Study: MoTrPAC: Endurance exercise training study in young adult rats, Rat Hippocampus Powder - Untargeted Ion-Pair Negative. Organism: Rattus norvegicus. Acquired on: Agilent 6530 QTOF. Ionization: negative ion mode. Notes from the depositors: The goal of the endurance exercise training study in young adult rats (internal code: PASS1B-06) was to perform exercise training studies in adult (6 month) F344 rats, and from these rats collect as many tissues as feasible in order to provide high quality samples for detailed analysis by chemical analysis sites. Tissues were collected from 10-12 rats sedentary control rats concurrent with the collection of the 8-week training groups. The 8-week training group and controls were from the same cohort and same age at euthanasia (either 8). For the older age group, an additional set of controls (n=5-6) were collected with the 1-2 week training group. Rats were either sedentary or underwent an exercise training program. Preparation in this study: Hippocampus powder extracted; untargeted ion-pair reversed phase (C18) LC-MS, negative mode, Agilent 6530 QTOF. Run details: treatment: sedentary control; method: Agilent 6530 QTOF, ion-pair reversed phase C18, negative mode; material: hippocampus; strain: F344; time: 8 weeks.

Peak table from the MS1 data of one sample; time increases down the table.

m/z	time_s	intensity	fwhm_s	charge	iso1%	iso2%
417.011	465	1.9e3	11	-	-	-
571.033	465	1.7e3	8	-	-	-
622.984	465	1.6e3	12	-	-	-
473.146	465	1.6e3	7	-	-	-
845.070	465	1.6e3	4	-	-	-
920.136	465	1.4e3	8	-	-	-
428.058	465	1.3e3	7	-	-	-
363.007	466	5.7e3	9	1	18	-
438.994	466	4.1e3	14	-	-	-
489.039	466	3.4e3	22	-	-	-
548.097	466	3.0e3	6	-	-	-
527.012	466	2.7e3	13	-	-	-
341.023	466	2.7e3	4	-	-	-
356.993	466	2.2e3	8	-	-	-
563.061	466	2.2e3	7	-	-	-
639.002	466	2.1e3	5	-	-	-
889.037	466	1.9e3	5	-	-	-
609.018	466	1.7e3	12	-	-	-
982.017	466	1.6e3	35	-	-	-
1105.051	466	1.6e3	4	-	-	-
358.949	466	1.6e3	13	-	-	-
521.054	466	1.5e3	6	-	-	-
584.994	466	1.3e3	6	-	-	-
596.971	466	1.2e3	13	-	-	-
823.044	467	2.8e3	5	-	-	-
423.024	467	2.8e3	6	-	-	-
801.062	467	2.7e3	7	-	-	-
447.030	467	1.8e3	6	-	-	-
570.076	467	1.6e3	5	-	-	-
660.992	467	1.6e3	5	-	-	-
727.087	467	1.4e3	6	-	-	-
168.991	467	1.4e3	7	-	-	-
78.960	467	1.3e3	12	-	-	-
617.019	467	1.2e3	7	-	-	-
451.003	468	4.8e3	7	-	-	-
711.027	468	2.1e3	6	-	-	-
733.015	468	2.1e3	5	-	-	-
356.990	468	1.5e3	10	-	-	-
535.978	468	1.3e3	5	-	-	-
467.056	469	1.4e3	8	-	-	-
642.980	469	1.3e3	6	-	-	-
61.989	471	4.3e3	43	-	-	-
96.970	471	1.9e3	13	-	-	-
702.133	471	1.9e3	5	-	-	-
605.040	472	5.3e3	8	1	29	16
268.916	472	3.7e3	10	1	16	-
775.037	472	2.7e3	5	-	-	-
685.010	472	2.6e3	7	-	-	-
536.991	472	2.3e3	5	-	-	-
797.020	472	2.1e3	7	-	-	-
599.986	472	2.0e3	6	-	-	-
1121.053	472	1.6e3	4	-	-	-
520.975	472	1.5e3	6	-	-	-
606.985	472	1.4e3	8	-	-	-
627.022	472	1.4e3	8	-	-	-
690.018	472	1.3e3	6	-	-	-
929.075	473	5.8e3	7	1	30	-
951.056	473	4.7e3	6	1	34	-
511.035	473	2.9e3	7	-	-	-
553.047	473	2.7e3	7	-	-	-
524.981	473	2.6e3	7	-	-	-
471.039	473	2.5e3	5	-	-	-
706.992	473	2.1e3	7	-	-	-
505.977	473	1.5e3	7	-	-	-
713.009	473	1.5e3	5	-	-	-
776.006	473	1.3e3	6	-	-	-
1143.038	473	1.2e3	5	-	-	-
691.027	474	5.5e3	6	-	-	-
427.014	474	4.8e3	6	1	20	-
405.032	474	4.3e3	7	-	-	-
429.988	474	4.1e3	6	-	-	-
1185.056	474	3.8e3	5	1	41	-
503.000	474	3.8e3	6	-	-	-
1163.079	474	3.4e3	6	1	47	-
1009.046	474	3.3e3	6	1	47	-
1031.028	474	3.1e3	6	-	-	-
789.004	474	2.9e3	6	-	-	-
423.969	474	2.9e3	5	-	-	-
767.022	474	2.7e3	6	-	-	-
438.971	474	2.5e3	5	-	-	-
748.007	474	2.0e3	6	-	-	-
465.024	474	1.8e3	4	-	-	-
745.030	474	1.8e3	6	-	-	-
769.990	474	1.7e3	6	-	-	-
1091.057	474	1.5e3	5	-	-	-
442.986	474	1.5e3	7	-	-	-
946.009	474	1.4e3	6	-	-	-
842.057	474	1.2e3	5	-	-	-
492.983	475	3.8e3	6	-	-	-
486.965	475	2.9e3	5	-	-	-
1100.043	475	2.5e3	6	-	-	-
509.016	475	2.4e3	6	-	-	-
1113.037	475	2.4e3	5	-	-	-
481.018	475	2.1e3	5	-	-	-
1094.023	475	1.8e3	10	-	-	-
1116.005	475	1.7e3	9	-	-	-
1037.044	475	1.7e3	6	-	-	-
527.960	475	1.6e3	6	-	-	-
441.946	475	1.6e3	6	-	-	-
832.984	475	1.6e3	5	-	-	-
511.991	475	1.5e3	6	-	-	-
386.023	475	1.2e3	4	-	-	-
1135.024	475	1.2e3	5	-	-	-
983.993	476	2.8e3	18	-	-	-
1032.033	478	1.8e3	8	-	-	-
708.018	479	5.3e3	3	-	-	-
1056.041	479	4.5e3	4	-	-	-
61.985	479	3.3e3	4	-	-	-
422.924	479	2.7e3	3	-	-	-
717.018	480	5.8e3	4	-	-	-
1034.062	480	3.7e3	4	1	47	27
1049.069	480	3.0e3	4	-	-	-
1071.050	480	2.3e3	5	1	64	-
541.983	480	2.1e3	4	-	-	-
1087.021	480	2.1e3	4	-	-	-
818.000	480	1.9e3	4	-	-	-
607.026	481	4.5e3	4	-	-	-
1043.058	481	4.3e3	4	-	-	-
1065.041	481	4.0e3	4	-	-	-
532.010	481	3.2e3	6	-	-	-
517.001	481	3.1e3	3	-	-	-
446.933	481	2.8e3	4	-	-	-
444.982	481	2.5e3	4	-	-	-
810.980	481	2.5e3	3	-	-	-
368.996	481	2.0e3	4	-	-	-
801.989	481	1.5e3	4	-	-	-
1091.086	482	1.3e3	7	-	-	-
1084.646	484	3.4e3	3	-	-	-
622.080	484	3.2e3	5	1	45	-
469.012	484	2.4e3	5	-	-	-
811.040	484	2.1e3	6	-	-	-
1154.109	484	2.0e3	5	-	-	-
1148.100	484	2.0e3	5	-	-	-
1124.091	484	2.0e3	8	-	-	-
369.022	484	1.9e3	3	-	-	-
852.035	484	1.7e3	6	-	-	-
1196.082	484	1.7e3	5	-	-	-
830.054	484	1.6e3	5	-	-	-
451.026	484	1.6e3	4	-	-	-
1104.124	484	1.4e3	7	-	-	-
1139.101	485	3.6e3	5	1	48	-
466.035	485	3.4e3	5	-	-	-
461.976	485	3.1e3	6	-	-	-
826.051	485	2.6e3	6	1	36	-
1126.114	485	2.5e3	5	1	50	-
911.028	485	1.9e3	7	-	-	-
867.046	485	1.9e3	6	-	-	-
848.035	485	1.9e3	6	-	-	-
917.046	486	2.4e3	7	-	-	-
482.009	486	1.4e3	8	-	-	-
785.042	486	1.2e3	7	-	-	-
699.074	489	2.4e3	8	1	32	-
721.056	489	2.3e3	8	1	29	-
463.011	491	2.2e3	18	-	-	-
217.003	491	1.8e3	19	-	-	-
336.016	491	1.4e3	6	-	-	-
554.205	494	2.2e3	5	-	-	-
161.914	494	1.3e3	20	-	-	-
214.181	497	1.3e3	14	-	-	-
505.001	498	2.1e3	21	-	-	-
1065.989	498	1.7e3	7	-	-	-
1037.932	499	3.5e3	5	-	-	-
1062.018	499	2.1e3	4	-	-	-
296.081	499	1.6e3	6	-	-	-
387.026	499	1.4e3	18	-	-	-
1064.992	499	1.3e3	4	-	-	-
356.104	500	2.4e3	5	-	-	-
134.047	500	2.2e3	7	-	-	-
116.929	500	1.5e3	14	-	-	-
141.017	500	1.3e3	9	-	-	-
797.129	501	1.5e3	8	1	35	-
658.260	501	1.4e3	11	1	37	-
587.002	501	1.3e3	12	-	-	-
219.978	501	1.3e3	11	-	-	-
381.009	502	2.3e3	21	-	-	-
519.049	502	1.6e3	8	-	-	-
422.998	506	1.8e3	22	-	-	-
263.023	506	1.4e3	4	-	-	-
130.944	508	2.7e3	13	-	-	-
1169.121	509	6.2e3	3	-	-	-
535.018	509	2.3e3	4	-	-	-
608.030	509	2.2e3	19	-	-	-
888.633	510	5.2e3	9	-	-	-
1096.101	510	4.8e3	11	-	-	-
1056.183	510	4.4e3	12	-	-	-
1082.138	510	3.2e3	3	-	-	-
792.089	510	2.4e3	12	-	-	-
1098.100	510	2.3e3	11	-	-	-
486.100	510	2.1e3	6	-	-	-
795.062	510	1.9e3	16	-	-	-
458.062	510	1.6e3	9	-	-	-
1077.179	510	1.5e3	10	-	-	-
105.123	510	1.4e3	6	-	-	-
781.133	510	1.4e3	4	-	-	-
885.624	511	3.3e3	9	-	-	-
63.295	511	2.3e3	7	-	-	-
102.238	511	2.1e3	5	-	-	-
62.386	511	2.0e3	5	-	-	-
80.744	511	1.7e3	5	-	-	-
60.906	511	1.7e3	7	-	-	-
